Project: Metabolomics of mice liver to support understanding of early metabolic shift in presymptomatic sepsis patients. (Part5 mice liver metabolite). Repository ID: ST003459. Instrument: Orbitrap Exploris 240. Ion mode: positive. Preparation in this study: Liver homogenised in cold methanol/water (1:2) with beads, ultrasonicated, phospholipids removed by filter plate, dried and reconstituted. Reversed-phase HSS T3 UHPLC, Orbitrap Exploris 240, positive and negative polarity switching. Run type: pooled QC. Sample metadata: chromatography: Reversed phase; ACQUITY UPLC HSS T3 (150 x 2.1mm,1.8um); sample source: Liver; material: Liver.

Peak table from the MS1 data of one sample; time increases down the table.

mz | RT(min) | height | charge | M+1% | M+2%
533.235 | 5.31 | 3.1e5 | - | - | -
387.272 | 5.31 | 2.4e5 | - | - | -
229.663 | 5.31 | 2.4e5 | - | - | -
557.968 | 5.31 | 2.0e5 | - | - | -
544.346 | 5.31 | 1.7e5 | - | - | -
587.800 | 5.31 | 1.4e5 | 2 | 52 | -
320.175 | 5.32 | 6.6e5 | - | - | -
245.150 | 5.32 | 4.9e5 | 2 | 29 | -
402.246 | 5.32 | 4.6e5 | 1 | 21 | -
488.283 | 5.32 | 4.3e5 | 1 | 32 | -
239.137 | 5.32 | 3.1e5 | - | - | -
554.623 | 5.32 | 1.7e5 | - | - | -
192.138 | 5.33 | 8.7e5 | 1 | 13 | -
302.196 | 5.33 | 3.8e5 | - | - | -
480.282 | 5.33 | 3.4e5 | - | - | -
430.277 | 5.33 | 2.7e5 | - | - | -
277.164 | 5.33 | 2.2e5 | - | - | -
262.165 | 5.33 | 1.3e5 | - | - | -
323.039 | 5.34 | 1.3e6 | 1 | 13 | -
591.141 | 5.34 | 1.0e6 | - | - | -
569.159 | 5.34 | 9.0e5 | - | - | -
133.049 | 5.34 | 6.1e5 | - | - | -
193.131 | 5.34 | 5.5e5 | - | - | -
297.108 | 5.34 | 4.2e5 | - | - | -
136.014 | 5.34 | 3.1e5 | - | - | -
385.256 | 5.34 | 2.9e5 | - | - | -
637.354 | 5.34 | 2.8e5 | - | - | -
154.025 | 5.34 | 2.5e5 | - | - | -
300.701 | 5.34 | 2.3e5 | - | - | -
385.008 | 5.34 | 2.1e5 | - | - | -
154.038 | 5.34 | 1.9e5 | - | - | -
329.120 | 5.34 | 1.6e5 | - | - | -
417.198 | 5.34 | 1.4e5 | - | - | -
115.039 | 5.34 | 1.4e5 | - | - | -
363.753 | 5.36 | 8.0e5 | 2 | 45 | -
201.123 | 5.36 | 5.3e5 | - | - | -
235.658 | 5.36 | 4.0e5 | - | - | -
311.124 | 5.36 | 2.5e5 | - | - | -
723.415 | 5.36 | 2.4e5 | - | - | -
331.204 | 5.36 | 2.1e5 | - | - | -
